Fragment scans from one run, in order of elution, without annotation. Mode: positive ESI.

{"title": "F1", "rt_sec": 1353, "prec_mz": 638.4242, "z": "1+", "peak_list": [[100.112, 107], [184.072, 251], [337.022, 53], [393.084, 88], [394.088, 88], [470.118, 35], [525.176, 114], [526.180, 371], [581.239, 134], [582.242, 1000]]}

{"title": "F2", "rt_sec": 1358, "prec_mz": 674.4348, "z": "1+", "peak_list": [[183.990, 1000], [533.271, 55], [615.401, 35], [630.526, 31], [642.533, 31], [656.492, 135], [657.617, 55]]}

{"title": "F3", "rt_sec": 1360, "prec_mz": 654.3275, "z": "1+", "peak_list": [[184.014, 32], [392.295, 83], [469.417, 34], [513.517, 58], [556.479, 31], [573.583, 37], [591.594, 78], [596.405, 36], [609.546, 38], [611.410, 85], [636.398, 216], [637.344, 1000], [638.197, 35]]}

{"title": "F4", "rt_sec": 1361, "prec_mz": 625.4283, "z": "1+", "peak_list": [[184.191, 113], [195.106, 59], [219.228, 89], [221.120, 47], [284.689, 67], [295.140, 51], [337.325, 45], [339.380, 62], [359.388, 48], [369.210, 70], [370.115, 58], [432.461, 47], [437.284, 84], [438.366, 45], [439.465, 88], [440.470, 361], [481.506, 70], [482.548, 204], [483.527, 146], [484.425, 1000], [495.410, 82], [503.431, 53], [526.532, 49], [528.498, 124], [549.415, 73], [551.435, 75], [561.525, 69], [562.540, 131], [565.550, 56], [566.436, 46], [567.426, 158], [580.491, 127], [590.458, 58], [607.355, 736], [608.351, 297], [625.433, 532]]}

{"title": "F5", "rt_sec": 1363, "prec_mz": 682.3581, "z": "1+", "peak_list": [[100.112, 58], [184.072, 147], [353.185, 140], [393.086, 38], [525.174, 201], [581.234, 1000], [581.318, 79], [637.289, 356]]}

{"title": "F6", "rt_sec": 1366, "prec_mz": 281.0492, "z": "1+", "peak_list": [[123.071, 53], [124.972, 40], [151.117, 49], [155.141, 43], [157.132, 33], [165.125, 33], [179.227, 77], [182.223, 30], [197.123, 47], [219.271, 72], [221.206, 147], [223.194, 101], [235.298, 166], [239.222, 101], [253.066, 43], [263.249, 1000], [264.285, 102]]}

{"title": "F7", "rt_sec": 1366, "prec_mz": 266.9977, "peak_list": [[98.984, 14], [109.101, 5], [116.967, 6], [121.100, 5], [123.080, 10], [169.086, 9], [239.198, 7], [249.140, 6], [249.181, 16], [250.964, 19], [251.973, 6], [266.997, 1000]]}

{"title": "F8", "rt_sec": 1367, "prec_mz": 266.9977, "peak_list": [[127.104, 52], [150.115, 30], [155.125, 45], [165.165, 31], [169.061, 182], [187.219, 31], [192.965, 62], [203.136, 40], [206.248, 56], [207.122, 80], [209.079, 67], [211.107, 214], [213.143, 33], [221.199, 62], [222.044, 43], [225.210, 56], [231.231, 176], [239.293, 64], [248.230, 172], [249.247, 1000], [250.131, 40]]}

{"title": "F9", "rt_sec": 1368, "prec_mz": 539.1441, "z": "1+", "peak_list": [[184.026, 484], [185.099, 58], [195.037, 37], [281.125, 58], [282.055, 69], [283.074, 74], [284.121, 97], [421.025, 51], [465.342, 31], [475.492, 46], [476.351, 51], [478.407, 33], [479.034, 68], [479.896, 81], [480.690, 37], [481.378, 34], [493.446, 399], [494.432, 186], [504.864, 33], [506.175, 359], [520.418, 925], [521.541, 1000], [522.241, 717]]}

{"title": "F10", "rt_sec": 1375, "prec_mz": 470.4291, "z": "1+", "peak_list": [[155.115, 72], [172.087, 61], [338.361, 155], [371.106, 39], [389.404, 71], [407.234, 394], [408.422, 31], [414.085, 44], [425.338, 562], [426.336, 36], [434.224, 31], [435.462, 53], [438.425, 1000], [439.306, 51], [452.447, 238], [453.346, 268], [454.413, 54]]}

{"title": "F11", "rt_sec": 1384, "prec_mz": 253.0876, "peak_list": [[59.051, 204], [109.119, 41], [121.160, 35], [125.155, 47], [127.126, 48], [133.163, 41], [141.184, 32], [151.135, 55], [169.120, 45], [179.086, 128], [193.030, 195], [194.991, 393], [197.155, 69], [207.209, 136], [211.003, 859], [211.874, 54], [217.186, 202], [221.171, 36], [225.237, 32], [235.165, 1000], [236.227, 58]]}

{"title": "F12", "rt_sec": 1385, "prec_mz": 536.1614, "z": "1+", "peak_list": [[100.112, 35], [147.065, 35], [149.044, 568], [167.054, 135], [221.083, 115], [223.062, 117], [225.041, 38], [239.093, 50], [281.050, 747], [299.060, 1000], [320.917, 41], [326.964, 66], [341.016, 98], [344.974, 222], [358.842, 39], [359.026, 168], [415.034, 455], [417.855, 158], [476.867, 165]]}

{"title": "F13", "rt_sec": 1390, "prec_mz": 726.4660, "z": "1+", "peak_list": [[184.021, 1000], [585.572, 43], [628.608, 57], [663.594, 41], [666.682, 33], [667.510, 47], [681.551, 32], [694.621, 76], [708.430, 173]]}

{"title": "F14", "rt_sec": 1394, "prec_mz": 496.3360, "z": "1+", "peak_list": [[104.068, 68], [184.042, 263], [355.403, 41], [433.420, 46], [451.434, 81], [452.455, 73], [478.366, 1000], [479.343, 115]]}

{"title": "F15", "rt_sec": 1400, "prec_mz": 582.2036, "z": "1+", "peak_list": [[99.015, 30], [100.112, 74], [110.094, 31], [184.072, 115], [185.074, 42], [188.105, 56], [239.045, 48], [309.101, 33], [311.296, 47], [337.022, 174], [338.024, 109], [355.066, 76], [372.854, 35], [393.085, 247], [394.088, 260], [469.113, 131], [470.118, 169], [525.174, 180], [526.180, 1000]]}

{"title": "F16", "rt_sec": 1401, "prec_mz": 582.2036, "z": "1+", "peak_list": [[222.969, 47], [355.119, 50], [371.056, 1000], [441.333, 83], [501.409, 33], [519.197, 204], [524.467, 31], [525.258, 93], [526.211, 395], [537.346, 77], [564.354, 96], [565.413, 38]]}

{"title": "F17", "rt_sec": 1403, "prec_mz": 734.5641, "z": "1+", "peak_list": [[183.983, 1000], [549.524, 63], [716.481, 106], [717.485, 43]]}

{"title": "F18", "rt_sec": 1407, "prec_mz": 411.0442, "peak_list": [[217.016, 1000], [327.077, 56], [369.123, 55]]}

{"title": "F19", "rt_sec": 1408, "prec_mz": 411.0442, "peak_list": [[216.913, 1000], [392.473, 60], [393.310, 83]]}

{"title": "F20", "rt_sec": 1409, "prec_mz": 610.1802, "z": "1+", "peak_list": [[149.044, 177], [167.055, 48], [184.072, 257], [185.076, 46], [221.083, 301], [239.094, 131], [266.998, 48], [281.050, 148], [285.008, 355], [299.060, 201], [344.974, 48], [355.068, 1000], [400.983, 134], [415.034, 93], [418.993, 68]]}

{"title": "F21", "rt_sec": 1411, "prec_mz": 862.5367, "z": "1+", "peak_list": [[183.960, 188], [478.344, 35], [496.316, 235], [594.389, 266], [595.370, 38], [624.423, 609], [632.391, 84], [638.442, 176], [646.472, 132], [655.586, 49], [660.462, 103], [677.644, 152], [689.383, 66], [718.469, 52], [721.526, 71], [764.668, 36], [775.554, 106], [794.630, 39], [808.582, 91], [812.652, 69], [826.708, 126], [830.633, 66], [844.573, 1000], [845.684, 49]]}

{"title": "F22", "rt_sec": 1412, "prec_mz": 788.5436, "peak_list": [[184.065, 55], [603.599, 1000], [647.546, 42], [770.573, 244], [771.641, 132]]}

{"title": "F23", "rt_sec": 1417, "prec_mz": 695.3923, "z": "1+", "peak_list": [[100.112, 49], [167.978, 45], [184.072, 405], [185.076, 78], [195.036, 36], [231.058, 31], [345.067, 34], [353.186, 181], [410.093, 49], [428.145, 36], [506.352, 39], [525.214, 54], [581.275, 408], [637.338, 1000]]}

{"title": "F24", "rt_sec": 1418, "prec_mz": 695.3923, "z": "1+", "peak_list": [[597.584, 31], [637.369, 1000], [676.435, 33], [677.504, 103]]}

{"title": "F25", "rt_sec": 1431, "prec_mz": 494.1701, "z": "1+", "peak_list": [[142.101, 33], [165.042, 31], [184.091, 137], [195.033, 44], [239.001, 38], [275.271, 31], [289.047, 34], [293.215, 53], [307.225, 63], [309.386, 32], [324.271, 31], [333.246, 31], [340.382, 31], [351.215, 31], [352.194, 54], [354.214, 36], [393.384, 51], [395.451, 56], [397.278, 40], [412.190, 34], [420.314, 41], [431.311, 460], [433.326, 113], [434.446, 84], [436.353, 68], [445.158, 227], [447.468, 48], [448.322, 92], [449.387, 943], [450.380, 33], [458.480, 72], [459.556, 99], [462.439, 67], [475.486, 148], [476.383, 1000], [477.392, 215]]}

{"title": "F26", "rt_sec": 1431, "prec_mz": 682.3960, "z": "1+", "peak_list": [[353.186, 307], [525.214, 69], [581.277, 495], [637.338, 1000]]}

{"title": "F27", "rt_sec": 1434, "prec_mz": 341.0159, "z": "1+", "peak_list": [[73.099, 31], [95.100, 47], [97.124, 47], [123.105, 59], [137.010, 44], [141.111, 34], [193.157, 33], [209.003, 31], [226.091, 33], [239.208, 31], [253.188, 31], [267.209, 80], [281.192, 238], [285.074, 157], [295.154, 65], [296.267, 76], [299.321, 143], [304.252, 51], [305.274, 70], [322.265, 160], [323.228, 347], [324.901, 1000], [325.930, 140]]}

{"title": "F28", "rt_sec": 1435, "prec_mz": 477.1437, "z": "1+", "peak_list": [[222.066, 34], [341.399, 172], [370.244, 135], [415.384, 30], [416.702, 45], [417.677, 36], [419.122, 40], [432.283, 43], [441.389, 32], [444.174, 36], [458.298, 91], [459.348, 561], [460.253, 1000]]}

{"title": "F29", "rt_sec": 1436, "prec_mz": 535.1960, "peak_list": [[179.124, 80], [195.089, 50], [217.157, 46], [237.190, 46], [245.113, 49], [341.164, 169], [345.335, 57], [351.267, 50], [377.323, 88], [394.465, 48], [403.369, 67], [417.862, 107], [419.416, 58], [423.406, 51], [433.371, 51], [435.378, 44], [444.779, 47], [445.491, 50], [449.450, 48], [457.383, 83], [459.345, 64], [461.518, 45], [472.299, 141], [473.384, 61], [475.333, 250], [476.136, 128], [476.930, 172], [477.550, 73], [490.460, 94], [499.149, 65], [500.447, 55], [516.477, 298], [517.500, 1000], [518.365, 71], [527.003, 132], [527.783, 48]]}

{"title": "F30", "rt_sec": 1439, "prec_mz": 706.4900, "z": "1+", "peak_list": [[184.072, 1000], [521.439, 141], [565.572, 137], [612.529, 34], [630.570, 36], [646.372, 32], [647.481, 36], [648.529, 511], [661.587, 88], [662.613, 84], [663.482, 82], [674.583, 161], [687.909, 54], [688.658, 409], [689.491, 77]]}

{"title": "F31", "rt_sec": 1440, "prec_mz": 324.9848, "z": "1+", "peak_list": [[99.038, 33], [111.852, 32], [121.095, 34], [123.113, 70], [137.080, 66], [149.179, 55], [151.109, 60], [153.168, 34], [169.142, 40], [171.157, 63], [179.187, 70], [181.115, 72], [185.070, 39], [193.172, 50], [209.119, 71], [219.200, 51], [225.173, 35], [227.052, 70], [237.160, 110], [251.261, 44], [263.058, 43], [265.234, 347], [266.191, 36], [267.212, 121], [268.250, 76], [269.219, 74], [277.262, 42], [279.249, 284], [280.176, 59], [281.779, 77], [283.318, 66], [289.246, 320], [295.261, 33], [306.289, 205], [307.294, 1000], [308.320, 99]]}

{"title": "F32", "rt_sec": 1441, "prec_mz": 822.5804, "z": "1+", "peak_list": [[183.979, 155], [637.550, 36], [650.477, 1000], [704.514, 923], [705.438, 36], [754.603, 187], [772.576, 720], [773.402, 40], [786.581, 138], [790.592, 428], [804.560, 502]]}

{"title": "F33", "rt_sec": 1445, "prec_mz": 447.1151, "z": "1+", "peak_list": [[149.044, 374], [151.041, 136], [167.055, 104], [169.051, 42], [184.895, 38], [225.042, 78], [227.038, 44], [313.878, 30], [326.982, 95], [341.015, 140], [342.017, 115], [343.013, 645], [344.992, 43], [359.027, 204], [360.027, 171], [361.024, 1000]]}

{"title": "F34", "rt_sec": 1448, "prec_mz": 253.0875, "peak_list": [[111.101, 33], [123.130, 35], [137.166, 36], [153.161, 34], [169.071, 89], [175.038, 49], [179.106, 75], [193.077, 139], [194.115, 37], [194.972, 536], [197.134, 79], [207.238, 104], [211.057, 770], [217.199, 223], [225.130, 45], [235.181, 1000], [236.288, 48]]}

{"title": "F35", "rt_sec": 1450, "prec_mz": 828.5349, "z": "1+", "peak_list": [[184.016, 200], [643.618, 50], [687.595, 69], [700.606, 31], [769.655, 32], [792.675, 93], [810.595, 1000], [811.642, 48]]}

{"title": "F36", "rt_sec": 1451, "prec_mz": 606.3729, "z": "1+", "peak_list": [[215.019, 38], [392.313, 1000], [588.440, 116]]}

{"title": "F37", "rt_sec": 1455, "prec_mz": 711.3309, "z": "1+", "peak_list": [[408.252, 74], [438.389, 55], [455.268, 68], [472.561, 86], [495.359, 59], [511.583, 118], [518.125, 92], [526.472, 107], [569.442, 101], [570.519, 1000], [579.568, 65], [581.549, 87], [595.455, 58], [604.378, 59], [613.555, 187], [623.508, 168], [624.445, 59], [629.439, 76], [637.471, 59], [638.366, 172], [647.600, 94], [648.658, 81], [650.672, 160], [651.569, 200], [652.451, 239], [653.412, 189], [654.270, 74], [655.507, 73], [665.642, 75], [668.453, 64], [669.178, 79], [678.667, 62], [679.496, 168], [692.911, 454], [693.572, 750], [694.401, 126]]}

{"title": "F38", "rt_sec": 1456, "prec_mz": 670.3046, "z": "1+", "peak_list": [[100.112, 31], [148.005, 51], [159.077, 76], [170.116, 33], [191.995, 151], [192.055, 590], [251.068, 117], [299.081, 72], [442.337, 87], [529.382, 49], [567.352, 40], [583.349, 1000], [596.376, 64], [611.342, 37]]}

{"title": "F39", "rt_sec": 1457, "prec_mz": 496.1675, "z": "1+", "peak_list": [[104.129, 60], [184.050, 212], [355.374, 56], [433.471, 58], [451.359, 102], [478.348, 1000], [479.365, 85]]}

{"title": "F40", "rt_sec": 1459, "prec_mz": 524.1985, "peak_list": [[104.106, 623], [184.072, 1000], [506.357, 151]]}

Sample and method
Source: Mus musculus
Acquired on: LTQ Orbitrap Velos Pro
Material: lung
Method: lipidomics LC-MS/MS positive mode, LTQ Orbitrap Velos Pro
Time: 7 days
Dataset: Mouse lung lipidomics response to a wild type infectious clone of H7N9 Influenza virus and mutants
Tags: omics, lipidomics, H7N9
